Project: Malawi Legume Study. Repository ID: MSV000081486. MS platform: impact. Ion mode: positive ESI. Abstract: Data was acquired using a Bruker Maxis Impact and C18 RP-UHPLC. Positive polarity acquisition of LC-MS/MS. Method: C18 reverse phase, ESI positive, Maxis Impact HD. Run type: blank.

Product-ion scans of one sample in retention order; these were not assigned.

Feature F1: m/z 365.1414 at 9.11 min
80.947=50
90.976=170
123.043=74
158.966=115
162.998=47
184.887=121
189.065=43
195.970=38
224.130=43
226.952=228
228.948=37
252.876=57
362.966=43
365.136=1000

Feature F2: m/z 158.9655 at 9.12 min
90.977=1000
100.056=56

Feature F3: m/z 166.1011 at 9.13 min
84.045=51
124.087=1000
125.078=41
166.098=915

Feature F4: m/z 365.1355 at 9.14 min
85.063=24
90.975=57
158.966=119
169.033=28
184.896=39
198.008=24
226.948=185
227.950=41
241.036=35
252.878=24
253.931=27
267.010=30
363.183=24
365.137=1000

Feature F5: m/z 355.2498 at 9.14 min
80.948=1000
97.014=700
118.974=700
119.848=950
133.089=775
153.011=850
158.957=500
253.935=600
254.151=850
275.146=625
288.964=750
303.952=575
353.178=725
353.271=1000

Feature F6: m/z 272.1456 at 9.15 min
90.975=73
148.084=290
149.089=122
157.003=110
213.110=73
213.172=78
217.115=98
230.141=310
245.123=82
270.278=1000

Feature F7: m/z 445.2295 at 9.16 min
90.978=125
150.026=80
184.889=140
233.044=62
264.962=99
341.192=72
375.004=72
396.953=80
400.252=66
425.302=60
442.377=80
443.226=78
443.287=152
443.339=1000

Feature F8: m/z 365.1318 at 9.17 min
80.021=25
82.946=30
90.977=96
158.966=103
159.969=35
184.888=73
195.935=25
204.824=37
226.210=31
226.950=69
252.875=32
321.913=28
363.185=40
365.137=1000

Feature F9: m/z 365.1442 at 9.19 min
82.947=318
90.977=1000
158.965=651
162.995=182
169.024=197
181.080=197
182.893=462
184.890=492
226.951=705
228.959=311
238.067=227
268.896=204
317.212=182
363.172=197

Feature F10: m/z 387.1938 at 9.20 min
109.063=52
150.928=50
154.991=59
169.035=166
169.844=52
179.062=76
184.887=79
206.998=65
216.923=111
371.221=57
373.420=52
385.253=199
385.302=192
387.197=1000

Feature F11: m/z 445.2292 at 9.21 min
102.072=46
107.973=72
109.101=46
160.992=43
183.067=53
184.888=72
216.931=49
276.325=61
331.937=52
373.227=52
381.011=58
399.233=66
443.217=109
443.334=1000

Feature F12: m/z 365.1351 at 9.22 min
90.977=93
132.993=41
158.964=227
195.004=41
195.970=47
196.863=35
226.907=37
226.949=97
227.951=46
252.876=55
346.989=34
363.116=39
363.187=44
365.133=1000

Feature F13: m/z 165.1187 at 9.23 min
83.057=49
84.044=56
107.060=64
124.086=1000
125.070=125
148.083=99

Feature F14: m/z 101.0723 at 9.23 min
83.084=57
101.071=1000

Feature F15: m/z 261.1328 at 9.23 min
90.954=42
90.977=180
92.985=69
126.027=91
135.083=47
139.078=71
204.118=76
217.124=57
218.097=42
228.906=57
241.281=57
259.132=111
261.131=1000

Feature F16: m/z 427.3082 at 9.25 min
90.977=1000
104.996=237
158.964=342
190.903=197
209.082=197
221.113=217
226.953=790
233.037=230
237.109=276
257.126=257
294.939=257
339.178=197
425.210=507
425.277=401

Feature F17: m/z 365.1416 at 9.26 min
89.057=186
90.976=514
129.849=271
135.003=178
155.112=171
158.961=1000
168.041=243
200.851=164
206.094=193
226.949=792
295.114=257
302.957=178
339.057=171
363.246=314

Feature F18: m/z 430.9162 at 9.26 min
90.976=218
113.038=61
158.965=195
190.913=67
226.952=1000
288.049=59
295.901=63
305.141=77
362.228=77
428.306=107
428.341=119
429.233=84
429.278=316
429.315=117

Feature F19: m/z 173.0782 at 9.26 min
130.060=301
139.113=67
157.054=70
173.079=1000

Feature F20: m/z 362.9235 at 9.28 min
80.951=105
82.947=167
88.972=114
90.958=189
90.977=1000
148.052=127
158.966=869
163.073=118
184.875=140
221.080=154
226.949=548
254.102=110
361.150=588
361.182=180

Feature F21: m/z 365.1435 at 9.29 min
90.977=670
105.003=116
158.963=944
162.990=105
170.030=150
184.893=139
226.948=1000
233.026=105
249.143=105
252.884=195
296.888=112
296.936=142
363.175=109
363.204=199

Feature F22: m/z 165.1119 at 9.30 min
107.061=75
123.093=50
124.087=1000
125.076=62
148.090=77
149.081=40
165.113=417

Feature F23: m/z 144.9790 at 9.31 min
121.966=1000
123.962=61
131.961=158
144.982=387

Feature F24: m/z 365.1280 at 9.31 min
80.948=289
85.066=171
90.976=1000
131.008=171
148.007=250
158.966=579
167.096=211
190.988=178
200.064=171
226.954=368
237.095=224
238.110=211
243.092=184
299.944=270

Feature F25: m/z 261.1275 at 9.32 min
90.955=45
90.977=132
107.967=52
121.105=104
126.028=117
133.064=50
135.981=65
148.014=62
177.013=50
199.068=60
202.102=87
218.132=107
259.169=40
261.130=1000

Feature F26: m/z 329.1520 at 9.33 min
90.976=1000
124.085=198
139.035=156
140.053=208
144.990=198
149.061=323
158.967=365
165.111=177
207.137=198
229.110=156
260.955=198
262.821=167
268.960=203
282.141=151

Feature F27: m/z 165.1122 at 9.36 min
83.058=68
107.061=97
124.087=1000
125.076=79
148.088=56
165.112=433

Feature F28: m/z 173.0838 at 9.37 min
105.003=196
108.044=330
130.062=1000
143.058=206
145.077=258

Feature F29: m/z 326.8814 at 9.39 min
90.938=48
90.976=1000
104.009=81
105.003=68
147.998=49
158.965=546
191.011=80
206.137=53
213.985=53
221.152=65
263.895=45
280.962=53
283.162=61
325.209=51

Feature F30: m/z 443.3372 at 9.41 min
100.112=114
158.972=60
170.037=94
174.792=55
184.893=64
203.129=89
263.960=73
291.951=57
304.982=57
329.248=64
331.943=68
399.233=75
441.304=96
443.335=1000

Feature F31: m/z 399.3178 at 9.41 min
118.973=400
184.905=666
191.018=417
195.970=450
219.105=483
226.952=517
233.026=1000
236.119=450
242.828=417
264.823=433
267.062=433
293.893=517
353.231=866
354.975=466

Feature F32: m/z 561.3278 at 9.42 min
140.084=84
179.133=86
226.953=188
282.280=163
298.969=81
309.337=95
337.092=88
474.941=81
478.344=93
512.924=84
559.380=1000
559.520=882
559.792=77
561.326=758

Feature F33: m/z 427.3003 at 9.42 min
90.975=281
158.949=98
158.964=106
177.121=52
184.891=83
190.020=117
190.901=58
226.953=166
256.116=54
269.123=51
283.079=55
425.209=55
425.293=89
427.302=1000

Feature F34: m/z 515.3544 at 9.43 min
226.960=133
237.108=100
255.060=103
321.925=100
331.947=145
383.223=109
395.724=91
399.235=91
429.267=103
457.199=100
477.292=91
513.310=112
513.377=124
515.350=1000

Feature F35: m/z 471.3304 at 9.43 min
123.078=105
148.017=83
191.020=83
198.079=99
233.025=97
254.958=83
273.129=83
332.983=91
333.107=94
337.099=108
338.115=110
432.066=108
469.221=88
471.330=1000

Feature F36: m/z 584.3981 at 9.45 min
81.031=385
195.970=199
235.965=226
248.851=203
263.957=429
295.899=208
331.948=248
447.840=186
494.899=350
581.384=270
582.375=496
582.414=195
582.874=403
584.404=1000

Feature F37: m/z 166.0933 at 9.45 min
124.087=1000
125.075=105
148.086=146

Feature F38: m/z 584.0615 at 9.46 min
157.125=234
158.972=383
195.973=349
206.143=354
235.164=360
235.965=314
263.955=743
331.940=280
368.941=303
414.962=263
494.892=286
558.018=320
581.278=291
582.370=1000

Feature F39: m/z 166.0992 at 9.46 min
83.061=65
124.087=1000
125.087=199
148.089=76
150.064=44
166.098=954

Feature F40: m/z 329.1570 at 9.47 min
84.050=63
87.982=77
90.977=409
124.089=59
148.013=50
158.961=96
165.113=55
191.020=71
195.971=61
207.124=136
263.886=48
283.150=80
327.192=51
329.158=1000

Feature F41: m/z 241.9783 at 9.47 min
90.976=1000
107.966=698
129.058=679
150.891=547
179.975=490
184.846=547
195.968=396
213.978=490
214.110=453
223.102=340

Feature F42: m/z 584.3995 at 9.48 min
81.032=106
195.975=188
206.119=128
263.964=136
286.825=114
323.988=112
331.951=109
362.935=109
494.902=112
535.914=139
554.220=125
582.367=581
582.873=305
584.397=1000

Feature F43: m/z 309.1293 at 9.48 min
122.023=100
175.957=94
214.134=74
230.115=83
235.139=80
241.051=91
242.860=77
263.955=106
268.144=115
270.278=139
307.088=124
307.118=118
307.185=112
309.128=1000

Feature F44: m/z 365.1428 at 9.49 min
90.977=922
152.075=119
158.965=1000
165.112=142
170.032=133
213.978=124
217.035=156
226.215=119
226.952=862
230.088=138
240.135=142
265.137=124
320.866=142
324.120=151

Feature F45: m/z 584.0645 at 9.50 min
99.081=125
195.970=146
223.959=139
263.957=292
282.283=119
399.936=125
412.054=122
426.908=207
467.918=180
494.879=169
559.876=163
581.287=275
582.369=1000
584.062=817

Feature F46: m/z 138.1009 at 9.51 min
121.078=36
138.102=1000

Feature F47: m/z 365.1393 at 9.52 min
90.976=149
158.965=116
226.919=43
226.951=178
227.953=39
243.098=57
263.030=30
263.963=29
297.679=31
298.965=40
362.244=30
363.173=40
363.207=93
365.135=1000

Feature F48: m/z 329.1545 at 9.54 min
88.978=60
90.977=474
111.082=65
112.114=88
148.085=128
149.060=72
158.964=286
179.989=74
195.973=93
229.117=67
268.264=65
327.133=77
327.182=102
329.157=1000

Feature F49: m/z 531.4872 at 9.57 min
90.978=125
121.062=63
146.939=65
158.964=160
195.961=77
226.952=814
263.964=79
275.051=75
362.928=83
363.191=61
449.069=61
465.245=65
529.432=81
531.483=1000

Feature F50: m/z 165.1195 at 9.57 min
83.061=81
124.050=50
124.086=1000
125.066=100
147.096=52
148.088=168

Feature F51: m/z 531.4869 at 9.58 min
90.976=35
132.988=22
152.963=24
158.962=49
184.891=22
226.916=22
226.951=268
256.031=21
295.893=25
368.949=21
386.859=21
421.724=24
436.932=32
531.488=1000

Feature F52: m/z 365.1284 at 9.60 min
80.949=42
90.976=178
105.003=26
158.966=80
159.965=26
226.952=218
231.065=26
241.207=27
253.926=26
289.144=40
302.969=33
307.152=28
309.196=26
365.134=1000

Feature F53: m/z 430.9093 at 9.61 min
90.976=485
153.057=81
158.962=198
160.051=76
172.976=81
226.951=1000
294.941=128
295.901=172
305.008=105
311.286=76
359.119=76
422.479=76
428.308=180
429.290=381

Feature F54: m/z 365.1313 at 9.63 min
90.975=71
158.964=194
162.997=24
195.973=21
226.951=203
231.053=24
252.876=25
263.963=19
293.169=19
295.895=22
305.173=28
320.865=35
363.155=24
365.136=1000

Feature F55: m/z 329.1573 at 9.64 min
81.013=68
87.977=68
90.977=533
136.086=59
158.959=98
167.974=77
174.014=70
191.021=68
208.107=73
229.138=61
244.124=63
283.152=70
327.174=86
329.157=1000

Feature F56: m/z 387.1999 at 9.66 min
80.949=238
87.974=60
105.003=55
148.008=55
162.912=69
180.074=67
195.969=90
202.992=60
233.036=72
255.119=171
341.183=215
342.015=60
385.260=487
387.196=1000

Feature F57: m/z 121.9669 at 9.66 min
95.050=86
121.965=1000

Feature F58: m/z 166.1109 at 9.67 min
84.042=79
124.087=1000
125.084=181
148.090=54

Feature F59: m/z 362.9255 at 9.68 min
90.976=916
111.084=90
124.086=93
126.026=113
158.964=380
160.954=104
195.978=125
209.026=81
226.952=1000
227.073=136
228.958=90
294.943=78
295.121=93
361.141=148

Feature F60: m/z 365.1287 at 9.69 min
90.977=1000
101.071=113
145.020=106
158.963=593
162.996=174
170.029=123
198.870=97
215.053=113
226.952=768
253.927=174
281.037=116
305.139=126
363.173=232
363.242=100

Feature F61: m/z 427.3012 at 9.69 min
90.977=176
123.042=48
147.015=69
158.966=136
176.030=47
184.882=47
214.057=52
225.148=62
226.948=138
233.106=52
237.104=100
294.168=47
425.219=112
427.301=1000

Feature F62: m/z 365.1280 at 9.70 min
90.976=1000
158.934=128
158.964=521
213.923=128
226.952=777
249.144=152
249.202=180
253.908=123
253.928=147
294.940=123
305.187=166
322.060=142
323.088=161
363.174=142

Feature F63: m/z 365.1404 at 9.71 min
90.977=708
115.071=105
123.042=105
158.943=94
158.965=657
162.010=94
191.012=141
195.119=90
216.928=119
226.952=1000
280.161=105
296.017=94
363.162=115
363.205=260

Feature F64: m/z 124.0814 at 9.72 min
83.060=1000
107.063=227

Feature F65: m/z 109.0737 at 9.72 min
81.046=59
109.076=1000

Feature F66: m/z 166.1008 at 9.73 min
107.059=34
123.081=33
124.087=716
125.085=131
166.097=1000

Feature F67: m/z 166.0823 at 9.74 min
107.061=72
124.087=1000
125.075=90
148.086=64

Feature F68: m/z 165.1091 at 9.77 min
84.043=73
107.060=63
123.090=51
124.087=1000
125.070=78
147.092=43
148.091=67
149.083=58

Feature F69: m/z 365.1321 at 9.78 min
85.101=15
90.977=232
158.963=117
162.995=21
163.074=25
202.130=19
212.097=16
226.950=211
231.061=37
237.102=16
298.021=21
321.870=16
322.087=21
365.137=1000

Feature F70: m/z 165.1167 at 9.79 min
123.088=52
124.050=40
124.086=1000
148.085=76

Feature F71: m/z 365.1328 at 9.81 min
85.103=29
90.977=187
105.002=27
123.042=26
139.117=34
158.965=195
173.992=24
184.889=22
190.905=25
226.930=40
226.955=231
229.005=38
363.254=45
365.136=1000

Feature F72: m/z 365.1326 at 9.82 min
80.946=25
90.976=73
92.984=20
147.011=23
149.123=22
158.964=102
162.999=20
169.089=25
213.979=32
226.952=180
298.966=21
305.178=25
363.210=35
365.136=1000

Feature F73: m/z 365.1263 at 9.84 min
90.978=705
147.998=153
158.963=716
213.988=180
226.951=1000
229.128=246
243.093=322
251.094=153
291.092=180
305.143=202
322.969=180
363.140=159
363.214=164
363.259=180

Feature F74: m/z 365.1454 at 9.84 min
90.977=456
123.079=100
147.013=91
158.967=550
162.995=162
169.036=168
173.988=87
186.091=100
226.952=1000
278.139=91
298.127=94
319.293=104
363.215=175
363.248=204

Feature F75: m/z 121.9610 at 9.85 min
108.072=1000

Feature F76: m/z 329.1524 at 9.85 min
90.976=397
136.049=99
139.070=84
148.009=127
158.973=148
176.085=63
181.086=65
207.126=97
261.098=91
282.823=74
285.158=108
302.790=76
317.152=70
329.157=1000

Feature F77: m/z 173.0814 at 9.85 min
112.048=30
113.070=71
130.063=164
170.121=30
173.078=1000

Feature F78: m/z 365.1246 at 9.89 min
82.945=134
87.981=163
90.975=962
158.965=1000
162.999=305
184.887=142
226.951=774
227.022=117
243.108=209
297.004=142
314.202=159
320.302=155
346.091=134
363.176=264

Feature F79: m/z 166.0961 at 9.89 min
83.060=56
84.043=48
124.087=592
125.079=102
126.074=28
148.084=38
166.097=1000

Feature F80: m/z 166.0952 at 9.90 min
124.087=567
125.069=58
125.085=48
166.098=1000

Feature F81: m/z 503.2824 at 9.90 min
162.996=66
181.080=68
210.999=70
226.953=78
240.127=70
337.101=102
338.113=63
370.836=63
400.238=63
457.273=120
464.984=78
501.327=68
501.379=91
503.283=1000

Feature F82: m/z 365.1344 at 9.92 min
90.976=106
158.964=155
162.998=31
163.068=23
179.107=36
221.087=21
226.924=37
226.952=200
227.954=29
243.098=41
296.987=32
307.127=21
363.212=23
365.137=1000

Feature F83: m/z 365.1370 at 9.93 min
90.977=143
138.166=20
158.963=94
161.100=30
226.950=87
243.096=17
247.767=28
291.149=18
307.054=16
327.006=17
341.147=24
363.211=29
363.241=20
365.137=1000

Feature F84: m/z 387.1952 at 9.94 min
101.061=76
147.018=86
167.079=74
168.036=62
169.035=226
191.014=123
195.966=62
249.019=68
341.192=208
342.012=89
371.237=62
385.197=86
385.257=379
387.200=1000

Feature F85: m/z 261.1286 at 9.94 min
90.977=208
92.980=36
107.968=43
126.007=44
126.027=193
135.005=46
147.076=43
158.961=62
164.107=38
189.094=36
191.898=49
232.091=36
255.765=43
261.131=1000

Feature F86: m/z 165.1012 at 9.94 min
83.060=46
107.059=56
123.093=51
124.087=1000
125.074=70
148.083=97
149.081=49

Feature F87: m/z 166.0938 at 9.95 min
109.071=59
124.087=994
125.069=51
125.088=126
148.087=128
149.076=43
166.097=1000

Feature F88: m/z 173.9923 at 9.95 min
94.066=204
115.070=327
132.079=204
160.100=283
173.991=1000

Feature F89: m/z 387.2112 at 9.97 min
87.976=248
147.021=248
152.965=215
165.006=315
168.046=282
169.033=1000
190.020=295
191.005=215
254.053=289
320.126=222
341.191=678
385.198=302
385.258=759
385.290=658

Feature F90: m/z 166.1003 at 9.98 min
83.060=28
84.046=28
124.087=624
125.088=77
148.088=51
166.098=1000

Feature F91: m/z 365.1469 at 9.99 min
80.948=143
90.977=996
92.983=113
158.963=1000
162.999=386
170.029=139
184.889=122
191.024=118
195.094=134
226.949=958
229.052=134
243.102=160
253.002=113
363.225=219
